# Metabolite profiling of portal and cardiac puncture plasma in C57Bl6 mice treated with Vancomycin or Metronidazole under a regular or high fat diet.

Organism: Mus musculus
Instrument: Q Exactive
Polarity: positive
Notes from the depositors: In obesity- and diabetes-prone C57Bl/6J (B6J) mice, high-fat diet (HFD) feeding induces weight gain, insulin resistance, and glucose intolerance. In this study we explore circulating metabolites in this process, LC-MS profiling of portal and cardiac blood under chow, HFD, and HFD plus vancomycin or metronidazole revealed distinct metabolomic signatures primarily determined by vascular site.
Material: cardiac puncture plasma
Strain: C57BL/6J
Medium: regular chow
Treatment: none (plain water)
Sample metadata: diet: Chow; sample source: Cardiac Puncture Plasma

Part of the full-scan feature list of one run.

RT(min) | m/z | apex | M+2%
2.36 | 186.148 | 4.8e5 | -
2.36 | 276.128 | 3.4e5 | -
2.36 | 325.038 | 3.0e5 | -
2.36 | 198.148 | 5.7e5 | -
2.36 | 191.106 | 5.0e5 | -
2.37 | 74.096 | 8.3e5 | -
2.37 | 242.173 | 4.0e5 | -
2.37 | 171.050 | 3.2e5 | -
2.37 | 242.210 | 7.0e5 | -
2.37 | 389.266 | 3.4e5 | -
2.38 | 424.303 | 1.2e6 | -
2.38 | 216.158 | 5.4e5 | -
2.38 | 407.276 | 4.6e5 | -
2.38 | 353.245 | 3.1e5 | -
2.39 | 149.026 | 1.3e6 | -
2.39 | 302.230 | 4.8e5 | -
2.39 | 102.091 | 2.2e5 | -
2.40 | 128.045 | 6.3e5 | -
2.40 | 212.091 | 3.7e5 | -
2.40 | 203.076 | 1.1e6 | -
2.40 | 361.137 | 1.1e6 | -
2.40 | 394.219 | 5.6e5 | -
2.40 | 171.148 | 7.0e5 | -
2.40 | 130.064 | 2.6e5 | -
2.40 | 208.059 | 2.5e5 | -
2.41 | 172.132 | 1.9e6 | -
2.42 | 184.132 | 3.5e5 | -
2.43 | 288.215 | 6.6e5 | -
2.43 | 202.143 | 3.1e5 | -
2.46 | 426.318 | 8.7e5 | -
2.47 | 369.349 | 6.1e5 | -
2.47 | 373.271 | 4.6e5 | -
2.47 | 682.121 | 2.8e5 | -
2.48 | 274.199 | 5.4e5 | -
2.49 | 216.194 | 1.3e6 | -
2.50 | 391.281 | 7.3e5 | -
2.50 | 412.303 | 3.8e5 | -
2.50 | 427.322 | 2.6e5 | -
2.50 | 377.266 | 2.6e5 | -
2.50 | 332.252 | 3.4e5 | -
2.51 | 86.096 | 4.7e5 | -
2.52 | 251.183 | 6.6e5 | -
2.52 | 269.184 | 3.0e5 | -
2.53 | 132.101 | 2.0e6 | -
2.53 | 170.117 | 1.0e6 | -
2.53 | 188.127 | 5.2e5 | -
2.57 | 171.075 | 1.3e6 | -
2.57 | 144.981 | 4.7e5 | -
2.57 | 114.029 | 4.0e5 | -
2.57 | 146.979 | 2.3e5 | -
2.61 | 247.053 | 1.7e6 | -
2.61 | 177.090 | 6.6e5 | -
2.61 | 295.046 | 2.2e5 | -
2.61 | 128.106 | 2.5e5 | -
2.61 | 157.035 | 2.3e5 | -
2.62 | 334.073 | 3.2e5 | -
2.63 | 171.075 | 1.3e6 | -
2.63 | 156.101 | 9.5e5 | -
2.63 | 288.079 | 3.6e5 | -
2.63 | 250.986 | 3.1e5 | -
2.63 | 336.050 | 2.7e5 | -
2.65 | 144.981 | 3.1e5 | -
2.67 | 193.142 | 1.1e6 | -
2.67 | 244.062 | 2.6e5 | -
2.69 | 144.981 | 4.0e5 | -
2.69 | 147.043 | 3.3e5 | -
2.69 | 146.979 | 2.4e5 | -
2.70 | 151.005 | 7.9e5 | -
2.70 | 223.025 | 5.9e5 | -
2.71 | 228.158 | 2.0e5 | -
2.72 | 222.075 | 2.2e5 | -
2.74 | 195.083 | 3.3e5 | -
2.74 | 174.050 | 2.2e6 | -
2.74 | 135.101 | 3.5e5 | -
2.74 | 76.039 | 2.0e5 | -
2.75 | 273.096 | 6.1e5 | -
2.75 | 223.052 | 2.2e5 | -
2.75 | 144.981 | 4.9e5 | -
2.75 | 146.979 | 2.8e5 | -
2.77 | 174.112 | 7.8e5 | -
2.78 | 259.187 | 3.9e5 | -
2.78 | 260.076 | 4.7e5 | -
2.78 | 235.089 | 2.6e5 | -
2.81 | 268.046 | 2.0e5 | -
2.82 | 234.086 | 2.0e6 | -
2.82 | 74.060 | 4.4e5 | -
2.82 | 186.111 | 2.6e5 | -
2.82 | 130.064 | 5.5e5 | -
2.82 | 218.059 | 4.1e5 | -
2.82 | 166.052 | 2.7e5 | -
2.83 | 128.053 | 4.7e5 | -
2.83 | 248.109 | 4.1e5 | -
2.84 | 249.081 | 8.5e5 | -
2.84 | 444.054 | 3.1e5 | -
2.84 | 263.104 | 2.5e5 | -
2.85 | 224.090 | 3.1e5 | -
2.85 | 294.138 | 9.4e5 | -
2.85 | 232.117 | 2.5e5 | -
2.86 | 247.106 | 2.9e6 | -
2.86 | 713.060 | 5.6e5 | -
2.86 | 243.096 | 7.9e5 | -
2.86 | 131.044 | 2.9e5 | -
2.87 | 338.047 | 5.1e5 | -
2.87 | 201.101 | 2.1e5 | -
2.88 | 160.096 | 4.9e5 | -
2.88 | 711.063 | 4.7e5 | -
2.88 | 448.048 | 2.3e5 | -
2.88 | 175.053 | 2.8e5 | -
2.89 | 165.111 | 3.5e5 | -
2.89 | 181.052 | 1.4e6 | -
2.89 | 172.096 | 3.4e5 | -
2.89 | 237.168 | 3.0e5 | -
2.89 | 267.096 | 2.9e5 | -
2.89 | 157.023 | 2.1e5 | -
2.90 | 446.051 | 3.2e5 | -
2.92 | 106.064 | 6.7e5 | -
2.93 | 158.080 | 3.5e5 | -
2.94 | 137.070 | 2.5e5 | -
2.94 | 337.173 | 2.4e5 | -
2.97 | 117.054 | 7.5e5 | -
2.97 | 221.120 | 5.9e5 | -
2.97 | 179.127 | 4.2e5 | -
2.97 | 709.066 | 2.8e5 | -
2.98 | 106.064 | 6.7e5 | -
3.02 | 117.054 | 8.2e5 | -
3.02 | 76.271 | 2.7e5 | -
3.02 | 76.272 | 4.1e5 | -
3.02 | 499.054 | 2.2e5 | -
3.03 | 99.043 | 5.2e5 | -
3.03 | 81.033 | 4.6e5 | -
3.03 | 340.045 | 4.2e5 | -
3.03 | 373.271 | 3.8e5 | -
3.03 | 97.039 | 3.6e5 | -
3.03 | 262.036 | 2.9e5 | -
3.03 | 154.060 | 2.5e5 | -
3.04 | 144.981 | 2.9e5 | -
3.04 | 355.260 | 2.3e5 | -
3.05 | 81.033 | 4.5e5 | -
3.05 | 715.057 | 4.4e5 | -
3.05 | 717.055 | 2.8e5 | -
3.08 | 86.096 | 3.3e5 | -
3.09 | 115.038 | 2.4e5 | -
3.09 | 348.124 | 3.1e5 | -
3.09 | 128.045 | 4.2e5 | -
3.10 | 130.085 | 7.6e5 | -
3.12 | 246.078 | 4.8e5 | -
3.12 | 171.050 | 2.5e5 | -
3.12 | 208.096 | 2.2e5 | -
3.12 | 426.318 | 9.4e5 | -
3.12 | 76.271 | 4.6e5 | -
3.13 | 203.076 | 5.1e5 | -
3.14 | 347.121 | 1.7e6 | -
3.14 | 212.163 | 8.7e5 | -
3.14 | 111.055 | 6.5e5 | -
3.14 | 100.075 | 3.4e5 | -
3.15 | 133.049 | 4.1e5 | -
3.15 | 156.039 | 3.0e5 | -
3.15 | 230.137 | 2.4e5 | -
3.16 | 86.096 | 4.3e5 | -
3.16 | 270.187 | 2.0e5 | -
3.16 | 113.037 | 2.3e5 | -
3.17 | 251.101 | 8.5e5 | -
3.17 | 427.322 | 2.5e5 | -
3.17 | 269.184 | 1.3e6 | -
3.17 | 194.047 | 1.1e6 | -
3.18 | 130.049 | 5.2e5 | -
3.18 | 144.981 | 5.7e5 | -
3.18 | 146.979 | 2.9e5 | -
3.18 | 178.052 | 2.0e5 | -
3.21 | 131.117 | 6.0e5 | -
3.21 | 668.453 | 3.5e5 | -
3.21 | 689.472 | 2.3e5 | -
3.21 | 286.210 | 2.5e6 | -
3.23 | 688.469 | 1.3e6 | -
3.23 | 76.272 | 5.8e5 | -
3.23 | 731.521 | 4.6e5 | -
3.23 | 219.075 | 3.0e5 | -
3.23 | 291.168 | 1.7e6 | -
3.23 | 223.153 | 5.6e5 | -
3.24 | 331.268 | 2.3e5 | -
3.24 | 732.524 | 2.1e5 | -
3.25 | 708.445 | 4.3e5 | -
3.25 | 292.171 | 2.5e5 | -
3.25 | 76.384 | 2.2e5 | -
3.27 | 76.271 | 3.1e5 | -
3.28 | 146.080 | 3.3e5 | -
3.29 | 74.350 | 3.2e5 | -
3.29 | 74.350 | 2.2e5 | -
3.30 | 76.272 | 4.3e5 | -
3.31 | 144.981 | 8.9e5 | -
3.31 | 146.979 | 4.4e5 | -
3.32 | 668.181 | 2.1e5 | -
3.34 | 632.166 | 2.5e6 | 11
3.34 | 614.176 | 1.1e6 | -
3.34 | 669.146 | 5.1e5 | -
3.34 | 648.161 | 2.4e5 | -
3.34 | 678.170 | 2.1e5 | -
3.35 | 619.158 | 3.8e5 | -
3.35 | 618.177 | 1.4e6 | -
3.35 | 657.198 | 5.3e5 | -
3.35 | 611.245 | 5.1e5 | -
3.35 | 74.351 | 5.0e5 | -
3.35 | 665.164 | 5.0e5 | -
3.35 | 701.136 | 2.9e5 | -
3.36 | 654.126 | 3.9e5 | 50
3.37 | 652.148 | 2.0e6 | -
3.37 | 672.175 | 1.7e6 | -
3.37 | 684.137 | 6.6e5 | 36
3.37 | 670.141 | 4.2e5 | -
3.37 | 649.168 | 3.1e5 | -
3.37 | 702.129 | 2.1e5 | -
3.37 | 700.132 | 6.5e5 | -
3.37 | 654.147 | 5.7e5 | -
3.39 | 655.152 | 2.1e5 | -
3.39 | 668.142 | 1.8e6 | -
3.39 | 685.168 | 9.5e5 | 39
3.39 | 667.179 | 8.1e5 | -
3.39 | 653.152 | 7.9e5 | -
3.39 | 74.351 | 4.8e5 | -
3.39 | 673.176 | 3.3e5 | -
3.39 | 774.213 | 7.8e5 | -
3.39 | 651.138 | 3.7e5 | -
3.41 | 199.143 | 1.0e6 | -
3.41 | 74.351 | 4.5e5 | -
3.43 | 116.045 | 4.6e5 | -
3.45 | 114.091 | 4.2e5 | -
3.45 | 74.351 | 3.9e5 | -
3.46 | 667.135 | 1.9e6 | -
3.46 | 116.045 | 8.3e5 | -
3.46 | 697.205 | 3.4e5 | 38
3.46 | 674.129 | 2.4e5 | -
3.46 | 74.060 | 2.4e5 | -
3.46 | 631.157 | 4.8e5 | -
3.46 | 165.111 | 3.8e5 | -
3.48 | 669.130 | 4.2e5 | -
3.49 | 666.126 | 5.3e5 | -
3.49 | 650.131 | 3.5e5 | -
3.51 | 208.063 | 4.8e5 | -
3.51 | 703.134 | 5.1e5 | 65
3.55 | 114.054 | 2.4e5 | -
3.59 | 211.188 | 1.1e6 | -
3.59 | 156.039 | 3.8e5 | -
3.59 | 239.138 | 2.2e5 | -
3.62 | 131.056 | 2.6e5 | -
3.63 | 199.045 | 3.2e5 | -
3.63 | 188.066 | 1.1e6 | -
3.64 | 270.168 | 4.0e5 | -
3.64 | 116.045 | 2.5e6 | -
3.64 | 231.071 | 1.9e6 | -
3.64 | 181.032 | 6.9e5 | -
3.64 | 86.096 | 2.7e5 | -
3.64 | 157.071 | 2.1e5 | -
3.65 | 211.070 | 2.8e5 | -
3.65 | 121.068 | 2.0e5 | -
3.66 | 123.050 | 2.7e5 | -
3.67 | 285.092 | 2.1e5 | -
3.68 | 216.122 | 3.7e5 | -
3.68 | 162.021 | 6.7e5 | -
3.68 | 123.058 | 6.0e5 | -
3.68 | 74.096 | 5.7e5 | -
3.68 | 436.157 | 3.7e5 | -
3.68 | 123.060 | 3.7e5 | -
3.68 | 218.137 | 2.6e5 | -
3.68 | 178.032 | 2.4e5 | -
3.69 | 241.038 | 3.5e5 | -
3.69 | 222.024 | 6.1e5 | -
3.69 | 226.142 | 3.4e5 | -
3.69 | 338.176 | 3.0e5 | -
3.69 | 123.050 | 2.5e5 | -
3.70 | 224.040 | 9.7e5 | -
3.70 | 514.151 | 2.1e5 | -
3.71 | 256.029 | 4.5e5 | -
3.71 | 223.987 | 3.4e5 | -
3.71 | 115.050 | 6.9e5 | -
3.71 | 242.030 | 4.4e5 | -
3.71 | 513.155 | 2.5e5 | -
3.71 | 409.181 | 2.5e5 | -
3.71 | 275.104 | 2.4e5 | -
3.71 | 410.177 | 2.4e5 | -
3.71 | 88.021 | 2.2e5 | -
3.71 | 726.141 | 3.1e5 | 42
3.72 | 309.149 | 8.3e5 | -
3.72 | 134.026 | 1.5e6 | -
3.72 | 307.133 | 4.5e5 | -
3.73 | 310.145 | 1.6e6 | -
3.74 | 292.122 | 2.4e5 | -
3.74 | 412.125 | 2.2e5 | -
3.74 | 247.091 | 1.0e6 | -
3.75 | 130.049 | 1.1e6 | -
3.75 | 413.122 | 8.2e5 | -
3.75 | 308.129 | 7.8e5 | -
3.75 | 192.090 | 5.4e5 | -
3.75 | 124.052 | 4.4e5 | -
3.75 | 293.119 | 4.3e5 | -
3.75 | 342.116 | 2.8e5 | -
3.75 | 315.087 | 2.2e5 | -
3.75 | 251.076 | 2.1e5 | -
3.76 | 210.113 | 2.5e6 | -
3.76 | 193.087 | 1.9e6 | -
3.76 | 185.127 | 5.1e5 | -
3.77 | 157.066 | 2.1e5 | -
3.77 | 314.085 | 2.9e6 | -
3.77 | 414.118 | 9.8e5 | -
3.77 | 147.076 | 8.2e5 | -
3.77 | 209.117 | 7.1e5 | -
3.77 | 208.097 | 6.9e5 | -
3.77 | 238.143 | 2.9e5 | -
3.79 | 313.089 | 1.5e6 | -
3.79 | 129.065 | 7.7e5 | -
3.79 | 144.981 | 4.9e5 | -
3.79 | 146.979 | 2.9e5 | -
3.79 | 312.093 | 2.2e5 | -
3.79 | 199.107 | 2.3e5 | -
3.81 | 209.137 | 7.4e5 | -
3.82 | 190.070 | 4.0e5 | -
3.82 | 250.986 | 3.6e5 | -
3.82 | 132.065 | 3.0e5 | -
3.83 | 162.075 | 3.1e5 | -
3.83 | 248.111 | 2.0e5 | -
3.83 | 302.121 | 2.1e6 | -
3.83 | 89.059 | 2.7e5 | -
3.83 | 172.059 | 2.2e5 | -
3.84 | 168.122 | 9.0e5 | -
3.86 | 303.124 | 2.9e5 | -
3.86 | 230.101 | 2.5e5 | -
3.99 | 480.275 | 3.1e5 | -
4.00 | 139.049 | 1.9e6 | -
4.00 | 121.039 | 7.9e5 | -
4.00 | 498.285 | 3.5e5 | -
4.01 | 146.059 | 4.2e5 | -
4.04 | 267.178 | 4.3e5 | -
4.06 | 134.059 | 4.6e5 | -
4.06 | 201.061 | 4.4e5 | -
4.06 | 462.194 | 3.1e5 | -
4.06 | 251.126 | 2.0e5 | -
4.06 | 310.128 | 2.4e5 | -
4.08 | 316.084 | 5.6e5 | -
4.08 | 340.100 | 3.6e5 | -
4.08 | 107.052 | 2.1e5 | -
4.08 | 146.055 | 2.6e5 | -
4.08 | 120.044 | 2.1e5 | -
4.09 | 138.054 | 2.3e5 | -
4.10 | 202.106 | 2.6e5 | -
4.12 | 212.112 | 9.4e5 | -
4.12 | 171.101 | 2.0e5 | -
4.13 | 115.046 | 2.1e5 | -
4.13 | 133.065 | 2.3e5 | -
4.14 | 133.065 | 4.2e5 | -
4.14 | 133.055 | 3.4e5 | -
4.14 | 225.158 | 2.9e5 | -
4.14 | 679.120 | 2.6e5 | -
4.14 | 134.059 | 7.3e5 | -
4.14 | 116.070 | 7.1e5 | -
4.14 | 194.047 | 6.5e5 | -
4.14 | 156.039 | 2.3e5 | -
4.14 | 187.095 | 2.1e5 | -
4.14 | 275.183 | 2.0e5 | -
4.14 | 178.052 | 2.0e5 | -
4.15 | 232.189 | 2.6e5 | -
4.15 | 141.998 | 2.3e5 | -
4.15 | 203.076 | 3.4e5 | -
4.15 | 176.037 | 3.0e5 | -
4.15 | 327.137 | 2.2e5 | -
4.16 | 219.075 | 1.1e6 | -
4.16 | 717.158 | 7.2e5 | 33
4.16 | 700.131 | 2.6e5 | -
4.16 | 228.194 | 2.4e5 | -
4.16 | 496.764 | 2.0e5 | -
4.16 | 116.053 | 2.2e6 | -
4.16 | 616.171 | 1.4e6 | 9
4.16 | 231.071 | 8.1e5 | -
4.16 | 279.132 | 7.2e5 | -
4.16 | 190.106 | 6.3e5 | -
4.16 | 189.061 | 5.8e5 | -
4.16 | 214.179 | 5.6e5 | -
4.16 | 188.066 | 5.5e5 | -
4.16 | 178.118 | 4.5e5 | -
4.16 | 664.156 | 4.2e5 | -
4.16 | 697.205 | 3.9e5 | 36
4.16 | 283.173 | 2.6e5 | -
4.16 | 221.091 | 2.1e5 | -
4.16 | 169.085 | 2.0e5 | -
4.17 | 155.042 | 6.0e5 | -
4.17 | 134.057 | 5.7e5 | -
4.17 | 104.045 | 4.1e5 | -
4.17 | 116.046 | 3.3e5 | -
4.17 | 128.045 | 3.2e5 | -
4.17 | 73.039 | 2.9e5 | -
4.17 | 86.059 | 2.8e5 | -
4.17 | 267.057 | 1.8e6 | -
4.17 | 669.174 | 1.2e6 | 39
4.17 | 147.075 | 8.3e5 | -
4.17 | 295.126 | 5.5e5 | -
4.17 | 162.054 | 4.0e5 | -
4.17 | 188.073 | 4.0e5 | -
4.17 | 510.203 | 3.5e5 | -
4.17 | 652.148 | 2.7e5 | 28
4.17 | 147.050 | 2.7e5 | -
4.17 | 206.101 | 2.1e5 | -
4.17 | 72.044 | 2.1e5 | -
